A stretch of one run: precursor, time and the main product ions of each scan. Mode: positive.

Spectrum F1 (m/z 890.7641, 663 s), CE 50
110.0714 = 100; 129.1022 = 26; 133.0265 = 23; 158.5687 = 21; 173.2953 = 25; 197.4881 = 21

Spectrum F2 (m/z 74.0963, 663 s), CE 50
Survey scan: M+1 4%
46.0651 = 10; 74.0964 = 100

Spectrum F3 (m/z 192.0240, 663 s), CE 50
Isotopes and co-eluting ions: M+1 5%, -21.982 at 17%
48.2830 = 59; 57.6465 = 50; 62.9817 = 97; 67.2002 = 56; 90.4795 = 51; 100.1228 = 52; 176.7559 = 53; 192.0238 = 100

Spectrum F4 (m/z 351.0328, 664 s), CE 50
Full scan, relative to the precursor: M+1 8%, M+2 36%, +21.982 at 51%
75.3756 = 52; 85.0285 = 66; 127.4791 = 57; 159.9902 = 100; 175.6287 = 65; 324.1107 = 53

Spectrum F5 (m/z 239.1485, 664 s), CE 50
70.0655 = 34; 79.9627 = 29; 88.0756 = 37; 89.0595 = 62; 131.1179 = 100; 204.0460 = 26

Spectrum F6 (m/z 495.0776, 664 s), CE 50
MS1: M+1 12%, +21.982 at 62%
55.4772 = 90; 56.1968 = 89; 56.6055 = 100

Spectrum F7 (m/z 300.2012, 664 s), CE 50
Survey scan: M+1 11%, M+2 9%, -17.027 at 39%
55.5172 = 100; 66.3652 = 80; 108.4269 = 91; 120.0968 = 89; 124.2724 = 85; 124.8047 = 90; 140.4225 = 81; 158.6534 = 78

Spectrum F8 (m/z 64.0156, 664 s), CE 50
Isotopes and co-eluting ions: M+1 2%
41.0435 = 100; 56.2579 = 90

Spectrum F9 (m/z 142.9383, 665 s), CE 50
51.7385 = 23; 56.9525 = 20; 72.0807 = 48; 85.6025 = 19; 93.6275 = 20; 100.1118 = 100; 114.6762 = 18; 115.8185 = 20; 141.2978 = 21

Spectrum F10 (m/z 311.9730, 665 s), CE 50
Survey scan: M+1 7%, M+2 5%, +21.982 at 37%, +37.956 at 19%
95.9506 = 59; 97.5562 = 70; 164.9200 = 100; 189.2061 = 65

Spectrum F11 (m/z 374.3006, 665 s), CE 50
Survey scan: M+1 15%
50.0404 = 84; 94.7214 = 98; 128.1192 = 96; 170.6873 = 91; 188.6953 = 100; 247.5285 = 100; 343.9796 = 99

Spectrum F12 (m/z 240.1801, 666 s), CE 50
78.4875 = 80; 116.1896 = 100; 118.6284 = 79; 119.7850 = 85; 131.9170 = 84

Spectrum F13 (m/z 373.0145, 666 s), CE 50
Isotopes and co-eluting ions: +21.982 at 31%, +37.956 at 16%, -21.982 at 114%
56.1352 = 84; 60.5515 = 85; 76.1780 = 88; 138.1960 = 98; 192.4705 = 100

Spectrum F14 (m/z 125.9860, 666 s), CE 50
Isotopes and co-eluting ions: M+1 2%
52.5412 = 25; 64.7984 = 27; 76.1161 = 29; 79.8445 = 26; 108.0446 = 100

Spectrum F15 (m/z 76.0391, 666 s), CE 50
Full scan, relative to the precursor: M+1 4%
44.7194 = 54; 62.7912 = 62; 76.0394 = 100

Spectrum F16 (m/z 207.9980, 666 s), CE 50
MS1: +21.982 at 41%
48.3722 = 75; 57.3321 = 86; 60.1408 = 74; 137.0962 = 100; 187.0662 = 89

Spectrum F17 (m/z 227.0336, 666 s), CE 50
77.9421 = 82; 100.1802 = 100; 107.5143 = 98; 114.7861 = 96; 140.0021 = 92; 157.5060 = 100

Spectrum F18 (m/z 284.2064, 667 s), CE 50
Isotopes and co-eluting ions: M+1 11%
60.9066 = 100; 67.8451 = 84

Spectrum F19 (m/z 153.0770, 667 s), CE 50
44.0461 = 34; 44.7567 = 33; 88.0579 = 100; 106.0689 = 31; 125.5338 = 28

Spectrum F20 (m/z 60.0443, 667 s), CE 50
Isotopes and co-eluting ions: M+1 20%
42.0337 = 2; 43.0178 = 34; 43.7913 = 1; 60.0443 = 100

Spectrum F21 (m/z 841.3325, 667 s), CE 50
98.6765 = 23; 101.7299 = 26; 110.0715 = 100; 120.0809 = 27; 168.7774 = 24

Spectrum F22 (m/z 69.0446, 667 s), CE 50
53.7586 = 12; 66.4088 = 10; 69.0447 = 100

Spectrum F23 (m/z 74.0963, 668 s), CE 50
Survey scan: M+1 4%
46.0651 = 10; 74.0964 = 100

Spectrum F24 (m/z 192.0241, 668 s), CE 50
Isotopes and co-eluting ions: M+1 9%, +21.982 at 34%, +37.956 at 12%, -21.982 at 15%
61.5281 = 96; 87.7321 = 91; 119.1152 = 100

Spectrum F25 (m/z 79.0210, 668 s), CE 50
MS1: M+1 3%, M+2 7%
63.9977 = 22; 79.0212 = 100

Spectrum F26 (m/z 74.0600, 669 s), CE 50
46.0650 = 100; 74.0600 = 8

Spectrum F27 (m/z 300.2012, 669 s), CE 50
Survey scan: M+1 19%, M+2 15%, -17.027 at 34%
50.0715 = 78; 50.3881 = 59; 51.4350 = 65; 62.8740 = 66; 69.8269 = 72; 95.1096 = 100; 125.3245 = 69; 145.1523 = 66; 215.4416 = 67; 275.5562 = 76

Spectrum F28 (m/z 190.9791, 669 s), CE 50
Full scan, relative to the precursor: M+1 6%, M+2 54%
49.9972 = 80; 53.2089 = 96; 57.4417 = 87; 58.8572 = 91; 58.8619 = 84; 62.6032 = 80; 69.9231 = 100; 79.8125 = 80; 84.7853 = 79; 99.3837 = 79; 113.5093 = 84; 130.9341 = 83

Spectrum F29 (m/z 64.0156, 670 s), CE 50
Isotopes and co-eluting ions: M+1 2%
45.6546 = 100; 48.2985 = 88; 61.7517 = 100

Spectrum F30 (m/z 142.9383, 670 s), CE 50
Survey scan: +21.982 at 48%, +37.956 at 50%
45.9555 = 22; 72.0805 = 52; 74.0853 = 23; 100.1121 = 100

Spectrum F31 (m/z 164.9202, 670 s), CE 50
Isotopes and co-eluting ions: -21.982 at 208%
45.3059 = 86; 60.4803 = 96; 66.5624 = 100; 74.3740 = 84; 81.6336 = 92; 145.6619 = 97

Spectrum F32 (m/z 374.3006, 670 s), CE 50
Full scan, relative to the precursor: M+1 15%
50.0123 = 89; 143.9095 = 82; 178.0715 = 84; 255.2191 = 100

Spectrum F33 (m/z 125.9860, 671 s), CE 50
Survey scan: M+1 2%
40.5569 = 20; 59.3560 = 24; 77.8158 = 23; 108.0445 = 100

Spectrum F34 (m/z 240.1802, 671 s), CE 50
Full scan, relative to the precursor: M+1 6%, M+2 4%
64.4367 = 100; 88.2492 = 81; 94.5899 = 76; 129.5840 = 90; 137.8249 = 79; 161.3719 = 87; 235.3730 = 93

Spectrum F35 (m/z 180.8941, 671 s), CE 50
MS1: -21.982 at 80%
44.5265 = 91; 50.3689 = 100; 69.7897 = 95; 76.9901 = 93; 102.4370 = 88; 123.0966 = 84; 128.0393 = 91

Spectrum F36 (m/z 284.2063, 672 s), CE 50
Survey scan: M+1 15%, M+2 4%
55.3719 = 91; 59.7886 = 79; 71.1495 = 100; 79.6534 = 98; 94.8985 = 100; 94.9664 = 81

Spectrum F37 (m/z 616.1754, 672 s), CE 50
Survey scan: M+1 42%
94.9297 = 18; 497.1407 = 27; 498.1512 = 54; 557.1645 = 54; 616.1744 = 100

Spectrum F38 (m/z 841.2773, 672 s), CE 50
465.5306 = 100; 625.0833 = 93

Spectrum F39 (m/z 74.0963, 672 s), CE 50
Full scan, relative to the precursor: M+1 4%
46.0650 = 11; 74.0963 = 100

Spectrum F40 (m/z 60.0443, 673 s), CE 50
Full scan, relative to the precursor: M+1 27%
42.0337 = 2; 43.0178 = 36; 60.0443 = 100

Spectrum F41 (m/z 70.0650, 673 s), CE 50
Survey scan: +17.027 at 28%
54.0161 = 18; 70.0652 = 100

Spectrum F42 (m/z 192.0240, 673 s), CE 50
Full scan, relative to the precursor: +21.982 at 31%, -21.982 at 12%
67.1267 = 97; 75.1724 = 100; 112.8827 = 92; 134.3621 = 97; 138.7380 = 95

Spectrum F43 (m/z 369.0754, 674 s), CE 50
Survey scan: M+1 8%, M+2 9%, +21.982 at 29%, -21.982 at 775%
112.0997 = 40; 221.0977 = 23; 338.7383 = 27; 369.0789 = 100

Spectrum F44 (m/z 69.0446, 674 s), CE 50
40.6125 = 14; 47.4136 = 14; 60.4736 = 13; 69.0445 = 100

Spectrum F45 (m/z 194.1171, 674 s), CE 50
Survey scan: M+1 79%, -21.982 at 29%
58.0651 = 27; 106.8853 = 10; 107.0490 = 20; 135.0439 = 100; 194.1176 = 46

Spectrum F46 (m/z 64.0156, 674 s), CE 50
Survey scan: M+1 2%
40.1740 = 79; 40.9451 = 73; 43.0046 = 70; 43.0742 = 77; 43.9889 = 74; 45.0208 = 79; 46.5308 = 78; 47.7988 = 74; 47.8335 = 88; 48.4325 = 74; 48.9808 = 71; 50.1819 = 78; 51.7673 = 76; 54.9414 = 78; 56.1528 = 73; 58.8067 = 100; 58.9266 = 79; 59.1834 = 75; 61.8512 = 83; 62.0900 = 77; 62.4067 = 90

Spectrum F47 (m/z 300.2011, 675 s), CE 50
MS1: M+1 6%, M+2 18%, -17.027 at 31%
52.5532 = 96; 65.3244 = 85; 152.4374 = 100

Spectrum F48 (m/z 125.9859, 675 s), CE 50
80.0497 = 38; 84.9598 = 67; 108.0442 = 100

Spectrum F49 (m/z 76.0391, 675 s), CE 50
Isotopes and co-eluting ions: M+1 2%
47.0858 = 58; 70.1788 = 59; 76.0392 = 100

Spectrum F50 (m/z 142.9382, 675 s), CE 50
44.5551 = 25; 44.8358 = 25; 72.0808 = 53; 88.4375 = 23; 100.1122 = 100

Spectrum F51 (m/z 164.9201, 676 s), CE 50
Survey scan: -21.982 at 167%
65.1347 = 95; 101.3411 = 100

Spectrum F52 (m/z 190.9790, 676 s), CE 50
55.4047 = 65; 64.5252 = 74; 105.9626 = 100; 126.4840 = 84; 188.2148 = 72

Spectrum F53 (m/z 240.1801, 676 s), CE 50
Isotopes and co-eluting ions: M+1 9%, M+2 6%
79.0613 = 100; 85.5524 = 97; 179.7521 = 100

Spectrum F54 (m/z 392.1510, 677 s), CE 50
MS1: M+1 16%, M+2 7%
50.7621 = 81; 91.5365 = 84; 291.1656 = 98; 347.0977 = 100

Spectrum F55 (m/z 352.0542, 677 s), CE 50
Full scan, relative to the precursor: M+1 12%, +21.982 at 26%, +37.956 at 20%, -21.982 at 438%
143.0019 = 91; 248.2729 = 92; 299.0741 = 90; 352.0528 = 100

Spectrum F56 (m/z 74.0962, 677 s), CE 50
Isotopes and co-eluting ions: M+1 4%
46.0650 = 11; 74.0964 = 100

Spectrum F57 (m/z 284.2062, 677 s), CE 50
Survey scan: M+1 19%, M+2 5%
80.9381 = 81; 134.2155 = 100; 167.5202 = 80; 168.9911 = 81; 228.4333 = 79

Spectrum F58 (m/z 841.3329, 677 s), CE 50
107.0951 = 27; 110.0715 = 100; 120.0811 = 31; 129.1024 = 37; 217.7568 = 26

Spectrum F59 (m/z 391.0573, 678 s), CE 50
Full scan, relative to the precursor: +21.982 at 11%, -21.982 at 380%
78.5526 = 33; 81.7400 = 34; 98.1014 = 43; 117.2797 = 37; 212.5942 = 36; 215.7204 = 39; 347.0988 = 42; 391.0569 = 100

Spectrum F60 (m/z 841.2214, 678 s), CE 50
110.0714 = 100; 129.1029 = 24; 136.0761 = 25; 465.8868 = 27; 499.5078 = 26

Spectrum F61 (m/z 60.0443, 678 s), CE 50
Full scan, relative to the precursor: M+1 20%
42.0337 = 2; 43.0178 = 36; 60.0443 = 100

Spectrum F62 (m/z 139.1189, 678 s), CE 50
70.0651 = 8; 86.0378 = 5; 92.1103 = 19; 98.0966 = 12; 111.0918 = 7; 139.1228 = 100

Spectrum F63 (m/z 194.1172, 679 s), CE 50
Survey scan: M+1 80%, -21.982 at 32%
58.0652 = 23; 107.0498 = 17; 135.0442 = 100; 167.9543 = 9; 194.1172 = 48

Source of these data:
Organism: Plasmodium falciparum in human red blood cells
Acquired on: Thermo Orbitrap Exploris 240
Run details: strain: PfD7-GFP; material: red blood cells; time: 8 h; health: infected; dose: 41 µM; chromatography: HILIC; Atlantis Premier BEH Z-HILIC (100 x 2.1mm, 1.7um)
Data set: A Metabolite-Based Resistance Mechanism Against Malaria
